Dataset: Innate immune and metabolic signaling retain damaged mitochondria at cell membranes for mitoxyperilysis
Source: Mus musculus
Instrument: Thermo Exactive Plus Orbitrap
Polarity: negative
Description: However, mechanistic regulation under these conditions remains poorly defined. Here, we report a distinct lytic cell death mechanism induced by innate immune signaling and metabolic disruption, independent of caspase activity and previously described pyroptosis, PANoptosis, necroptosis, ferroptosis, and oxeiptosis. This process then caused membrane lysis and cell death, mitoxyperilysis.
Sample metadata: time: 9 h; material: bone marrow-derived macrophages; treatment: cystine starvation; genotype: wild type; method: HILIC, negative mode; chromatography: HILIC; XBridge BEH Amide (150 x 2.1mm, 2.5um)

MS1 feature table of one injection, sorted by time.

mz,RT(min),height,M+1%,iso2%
157.0356,28.02,5.1e4,-,-
174.0020,28.06,6.7e4,-,-
99.0087,28.06,6.4e4,-,-
343.0371,28.23,1.8e5,22,24
157.0357,28.23,5.5e4,-,-
236.9921,28.27,1.1e6,1,2
176.9811,28.27,2.4e5,11,-
156.9993,28.27,1.8e5,-,-
187.0099,28.27,1.7e5,-,-
254.9482,28.27,1.3e5,-,-
237.9926,28.27,1.1e5,16,-
215.0048,28.27,4.6e4,-,-
380.0044,28.27,4.2e4,-,-
410.9536,28.27,4.1e4,-,-
379.0038,28.40,1.3e5,-,-
283.0283,28.44,1.2e5,-,-
204.0263,28.44,8.6e4,-,-
217.0201,28.44,8.3e4,-,-
178.9602,28.44,5.4e4,-,-
172.9941,28.48,5.4e4,-,-
315.8331,28.98,7.7e4,14,-
202.0286,29.14,2.5e5,-,-
321.1526,29.14,4.2e4,-,-
261.1313,29.44,4.2e4,-,-
359.0147,29.77,1.3e5,-,-
390.9645,30.14,4.6e4,-,-
192.9586,30.31,1.5e5,-,-
299.0059,30.39,7.2e4,-,-
174.9925,30.56,3.6e5,-,-
220.9958,30.60,1.2e5,-,-
189.9796,30.68,7.7e4,-,-
374.9923,30.77,1.3e5,-,-
194.9556,31.14,4.5e4,-,-
202.9874,31.27,1.1e5,-,-
232.9976,31.31,1.2e5,-,-
88.9879,31.73,3.4e5,-,-
210.9315,32.10,4.5e4,-,-
134.8661,33.57,6.1e4,-,-
103.0037,34.45,1.6e5,-,-
121.0296,34.75,4.5e5,-,-
99.0087,34.91,7.9e4,-,-
88.9879,35.33,4.3e5,-,-
115.0036,36.63,4.3e4,-,-
149.0091,37.22,6.2e4,-,-
88.9879,37.35,4.5e5,2,-
133.0143,38.57,6.3e5,-,-
103.9989,38.57,1.3e5,-,-
118.0227,38.82,4.4e4,-,-
60.0168,41.38,4.9e5,-,-
61.0177,41.38,2.9e5,-,-
77.0127,41.55,4.5e4,-,-
88.9879,41.68,4.8e5,2,-
304.9087,41.68,7.9e4,-,-
105.0193,41.72,6.0e4,-,-
89.0243,41.76,5.2e5,-,-
117.0557,41.76,6.3e4,-,-
114.0197,41.80,3.2e5,-,-
132.0302,41.80,1.5e5,-,-
85.0042,41.84,1.2e6,2,-
236.1054,41.84,9.2e5,-,-
221.1547,41.84,6.3e5,-,-
251.0957,41.84,4.0e5,-,-
309.1707,41.84,3.5e5,-,-
96.0091,41.84,3.5e5,-,-
90.0195,41.84,3.4e5,-,-
88.0039,41.84,2.4e5,-,-
116.0354,41.84,2.2e5,-,-
76.9877,41.84,1.9e5,-,-
220.1466,41.84,1.7e5,-,-
112.0040,41.84,7.4e4,-,-
91.0036,41.84,6.2e4,-,-
327.1810,41.84,5.7e4,-,-
291.1600,41.84,5.6e4,-,-
239.1287,41.84,5.4e4,-,-
130.0145,41.84,5.1e4,-,-
74.0244,41.89,5.4e5,-,-
102.0197,41.89,2.0e5,-,-
100.0040,41.89,1.8e5,-,-
363.2211,41.89,8.0e4,-,-
329.2333,41.89,7.7e4,-,-
215.1651,41.89,6.7e4,-,-
285.2069,41.89,5.2e4,-,-
171.1392,41.93,8.6e5,6,-
113.0358,41.93,4.5e5,-,-
96.9696,41.93,4.2e5,-,-
111.0201,41.93,3.4e5,-,-
84.0089,41.93,3.1e5,-,-
185.1547,41.93,2.6e5,-,-
241.1808,41.93,9.1e4,-,-
174.9469,41.93,8.7e4,-,-
227.1652,41.93,8.0e4,-,-
129.0306,41.93,6.9e4,-,-
155.0463,41.93,6.7e4,-,-
229.1806,41.93,5.0e4,-,-
199.1705,41.97,9.3e5,9,-
86.0246,41.97,6.9e5,-,-
172.9580,41.97,6.0e5,-,-
97.0408,41.97,5.7e5,-,-
95.0251,41.97,4.6e5,-,-
92.0254,41.97,4.2e5,-,-
82.0296,41.97,4.0e5,-,-
65.0141,41.97,3.9e5,-,-
125.0357,41.97,3.4e5,-,-
107.0251,41.97,3.1e5,-,-
269.2120,41.97,3.0e5,-,-
122.0361,41.97,2.9e5,-,-
136.0517,41.97,2.7e5,-,-
99.0200,41.97,2.7e5,-,-
65.9981,41.97,2.6e5,-,-
154.9475,41.97,2.1e5,-,-
72.0087,41.97,1.9e5,-,-
137.0357,41.97,1.5e5,-,-
313.2383,41.97,1.3e5,-,-
152.0466,41.97,1.2e5,-,-
138.0197,41.97,1.2e5,-,-
108.0204,41.97,1.2e5,-,-
243.1963,41.97,1.1e5,-,-
141.0305,41.97,9.2e4,-,-
119.0250,41.97,8.6e4,-,-
101.0356,41.97,8.5e4,-,-
164.0467,41.97,8.4e4,-,-
315.2539,41.97,8.3e4,-,-
123.0201,41.97,8.2e4,-,-
138.0309,41.97,8.0e4,-,-
115.0513,41.97,8.0e4,-,-
154.0622,41.97,7.9e4,-,-
69.0090,41.97,7.4e4,-,-
110.0248,41.97,7.4e4,-,-
255.1965,41.97,6.0e4,-,-
257.2120,41.97,5.6e4,-,-
311.2226,41.97,5.5e4,-,-
87.0199,41.97,5.4e4,-,-
100.0404,41.97,5.1e4,-,-
153.0305,41.97,5.0e4,-,-
150.0309,41.97,4.8e4,-,-
277.1443,41.97,4.6e4,-,-
143.0462,41.97,4.4e4,-,-
169.0619,41.97,4.3e4,-,-
91.0301,42.01,6.3e5,-,-
114.9364,42.01,6.2e5,-,-
311.1686,42.01,5.5e5,-,-
297.2435,42.01,4.6e5,17,-
213.1861,42.01,4.3e5,9,-
265.1477,42.01,3.6e5,-,-
116.9346,42.01,3.1e5,-,-
148.0517,42.01,2.9e5,-,-
271.2277,42.01,2.6e5,-,-
134.0361,42.01,2.6e5,-,-
121.0408,42.01,2.1e5,-,-
299.2591,42.01,1.9e5,-,-
124.0516,42.01,1.8e5,-,-
130.0411,42.01,1.6e5,15,-
127.0513,42.01,1.6e5,-,-
110.0360,42.01,1.5e5,-,-
140.0466,42.01,1.4e5,-,-
132.0568,42.01,1.2e5,-,-
120.0567,42.01,1.1e5,-,-
295.2278,42.01,1.1e5,-,-
139.0513,42.01,1.1e5,-,-
123.0565,42.01,9.3e4,-,-
150.0672,42.01,8.9e4,-,-
166.0623,42.01,8.1e4,-,-
118.0411,42.01,8.0e4,-,-
163.0626,42.01,7.8e4,-,-
112.0404,42.01,7.6e4,-,-
167.8368,42.01,6.8e4,-,-
94.0298,42.01,6.4e4,-,-
145.0521,42.01,6.3e4,-,-
120.0203,42.01,6.3e4,-,-
105.0458,42.01,6.3e4,-,-
138.0673,42.01,5.7e4,-,-
250.1447,42.01,5.6e4,-,-
131.0364,42.01,5.4e4,-,-
146.0359,42.01,5.3e4,-,-
175.0626,42.01,5.3e4,-,-
151.0513,42.01,5.1e4,-,-
81.0456,42.01,5.1e4,-,-
111.0564,42.01,5.0e4,-,-
283.2277,42.01,4.9e4,-,-
162.0673,42.01,4.9e4,-,-
98.0359,42.01,4.8e4,-,-
178.0622,42.01,4.8e4,-,-
133.0408,42.01,4.7e4,-,-
215.9156,42.01,4.5e4,-,-
225.1860,42.01,4.2e4,-,-
169.8338,42.01,4.1e4,-,-
416.0221,42.05,8.7e5,-,-
241.2173,42.05,6.4e5,13,-
325.1843,42.05,4.6e5,-,-
339.2000,42.05,3.8e5,-,-
253.2172,42.05,1.3e5,-,-
239.9699,42.05,1.3e5,-,-
239.0596,42.05,1.1e5,-,-
341.2698,42.05,8.1e4,-,-
223.0282,42.05,7.9e4,-,-
151.0401,42.05,6.6e4,-,-
267.2327,42.05,5.7e4,-,-
241.9682,42.05,5.4e4,-,-
173.9575,42.05,4.1e4,-,-
281.2484,42.09,3.3e5,19,-
